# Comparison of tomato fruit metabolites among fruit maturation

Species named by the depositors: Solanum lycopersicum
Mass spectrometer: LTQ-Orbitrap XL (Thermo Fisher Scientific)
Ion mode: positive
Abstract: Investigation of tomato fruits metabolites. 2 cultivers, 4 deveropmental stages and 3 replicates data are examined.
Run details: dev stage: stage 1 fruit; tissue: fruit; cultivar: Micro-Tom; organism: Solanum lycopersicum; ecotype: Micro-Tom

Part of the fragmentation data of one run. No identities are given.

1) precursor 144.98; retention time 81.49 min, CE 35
(144.61,100)

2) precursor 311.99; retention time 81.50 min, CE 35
(269.67,3); (293.79,1); (311.70,100)

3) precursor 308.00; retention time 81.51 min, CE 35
(265.69,3); (279.76,1); (307.71,100)

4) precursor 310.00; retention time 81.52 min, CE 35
(267.67,3); (281.80,1); (309.68,100)

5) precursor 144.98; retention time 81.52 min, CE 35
(144.64,100)

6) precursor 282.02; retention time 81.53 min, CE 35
(281.78,100)

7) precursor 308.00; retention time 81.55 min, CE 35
(265.67,3); (307.74,100)

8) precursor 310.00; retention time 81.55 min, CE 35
(267.71,3); (281.85,1); (309.70,100)

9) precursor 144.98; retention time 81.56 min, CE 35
(144.68,100)

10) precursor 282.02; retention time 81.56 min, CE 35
(281.76,100)

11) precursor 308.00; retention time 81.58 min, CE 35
(265.79,3); (307.71,100)

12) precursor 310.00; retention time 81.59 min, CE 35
(267.67,2); (281.77,1); (309.75,100)

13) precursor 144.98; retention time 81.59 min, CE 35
(126.85,1); (144.60,100)

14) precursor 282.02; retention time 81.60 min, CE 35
(281.76,100)

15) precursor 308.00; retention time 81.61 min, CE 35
(265.69,3); (307.73,100)

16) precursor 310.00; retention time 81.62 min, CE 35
(267.70,3); (309.72,100)

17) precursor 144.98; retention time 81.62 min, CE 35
(144.62,100)

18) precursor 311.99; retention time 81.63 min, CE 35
(269.62,3); (293.79,1); (311.69,100)

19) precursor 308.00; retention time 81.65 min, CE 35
(265.65,3); (307.72,100)

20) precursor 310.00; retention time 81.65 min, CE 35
(267.64,3); (281.70,1); (309.70,100)

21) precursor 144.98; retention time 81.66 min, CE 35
(144.62,100)

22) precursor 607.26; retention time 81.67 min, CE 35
(607.04,100)

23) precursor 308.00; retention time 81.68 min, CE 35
(265.65,3); (307.75,100)

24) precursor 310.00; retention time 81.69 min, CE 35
(267.66,3); (281.93,1); (309.72,100)

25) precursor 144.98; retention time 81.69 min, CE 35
(144.62,100)

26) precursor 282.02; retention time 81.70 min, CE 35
(240.82,1); (281.74,100)

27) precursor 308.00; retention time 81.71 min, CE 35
(265.73,3); (279.80,1); (307.76,100)

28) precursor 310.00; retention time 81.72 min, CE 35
(267.71,3); (309.70,100)

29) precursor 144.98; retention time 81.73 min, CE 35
(126.89,1); (144.64,100)

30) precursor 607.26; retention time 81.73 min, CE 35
(607.05,100)

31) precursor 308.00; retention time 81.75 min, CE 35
(265.67,3); (279.81,1); (307.70,100)

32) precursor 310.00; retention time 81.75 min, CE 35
(267.70,3); (281.69,1); (309.71,100)

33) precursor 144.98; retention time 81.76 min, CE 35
(126.93,1); (144.64,100)

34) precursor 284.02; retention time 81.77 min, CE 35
(283.73,100)

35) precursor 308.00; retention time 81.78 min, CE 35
(265.75,3); (307.72,100)

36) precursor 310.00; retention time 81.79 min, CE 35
(267.72,3); (281.84,1); (309.71,100)

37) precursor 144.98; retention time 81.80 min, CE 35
(126.95,1); (144.65,100)

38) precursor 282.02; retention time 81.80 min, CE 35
(281.74,100)

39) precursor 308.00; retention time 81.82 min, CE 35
(265.67,3); (307.72,100)

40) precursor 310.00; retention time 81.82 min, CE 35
(267.76,3); (309.67,100)

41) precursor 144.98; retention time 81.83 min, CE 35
(144.62,100)

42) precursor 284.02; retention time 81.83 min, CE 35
(283.75,100)

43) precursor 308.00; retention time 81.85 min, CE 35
(265.63,3); (307.73,100)

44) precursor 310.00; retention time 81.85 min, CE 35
(267.70,3); (281.81,1); (309.73,100)

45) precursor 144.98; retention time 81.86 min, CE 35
(144.67,100)

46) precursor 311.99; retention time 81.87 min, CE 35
(269.63,3); (270.77,1); (283.73,1); (293.84,1); (311.71,100)

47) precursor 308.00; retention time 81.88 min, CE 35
(265.62,3); (307.75,100)

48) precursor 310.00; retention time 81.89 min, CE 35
(267.68,3); (309.73,100)

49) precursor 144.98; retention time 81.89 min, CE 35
(144.65,100)

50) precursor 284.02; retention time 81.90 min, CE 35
(164.03,1); (165.17,1); (177.89,1); (182.08,1); (186.01,1); (199.97,1); (224.86,1); (239.75,1); (247.77,1); (249.10,1); (253.83,1); (255.87,1); (266.01,1); (283.68,100)

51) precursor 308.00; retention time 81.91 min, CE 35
(265.67,3); (279.73,1); (307.72,100)

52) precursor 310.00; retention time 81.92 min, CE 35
(267.76,3); (309.73,100)

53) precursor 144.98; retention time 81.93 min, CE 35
(144.66,100)

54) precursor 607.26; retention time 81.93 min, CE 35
(607.06,100)

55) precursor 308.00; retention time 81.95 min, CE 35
(265.65,3); (279.76,1); (307.70,100)

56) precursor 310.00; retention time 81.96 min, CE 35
(267.71,3); (281.81,1); (309.70,100)

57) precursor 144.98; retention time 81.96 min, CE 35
(144.62,100)

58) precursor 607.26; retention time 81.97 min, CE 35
(607.06,100)

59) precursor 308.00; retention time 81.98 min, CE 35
(265.78,3); (307.73,100)

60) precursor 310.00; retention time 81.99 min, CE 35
(267.69,3); (281.78,1); (309.73,100)

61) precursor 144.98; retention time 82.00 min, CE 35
(144.62,100)

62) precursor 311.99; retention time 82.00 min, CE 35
(269.70,3); (270.81,1); (283.79,1); (311.71,100)

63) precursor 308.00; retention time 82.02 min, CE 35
(265.66,4); (307.70,100)

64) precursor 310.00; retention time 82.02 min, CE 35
(267.68,3); (281.74,1); (309.73,100)

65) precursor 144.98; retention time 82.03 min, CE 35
(120.89,1); (144.63,100)

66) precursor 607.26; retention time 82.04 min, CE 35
(396.18,1); (607.05,100)

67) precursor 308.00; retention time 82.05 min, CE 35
(265.71,3); (307.71,100)

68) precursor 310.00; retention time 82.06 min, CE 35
(267.70,3); (309.75,100)

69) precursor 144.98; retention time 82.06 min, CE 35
(127.04,1); (144.64,100)

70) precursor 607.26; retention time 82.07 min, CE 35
(607.05,100)

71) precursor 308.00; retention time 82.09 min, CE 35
(265.63,3); (307.71,100)

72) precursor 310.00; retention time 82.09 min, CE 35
(267.69,3); (281.77,1); (309.71,100)

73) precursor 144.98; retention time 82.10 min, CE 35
(144.58,100)

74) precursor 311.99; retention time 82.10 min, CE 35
(269.77,3); (283.85,1); (311.70,100)
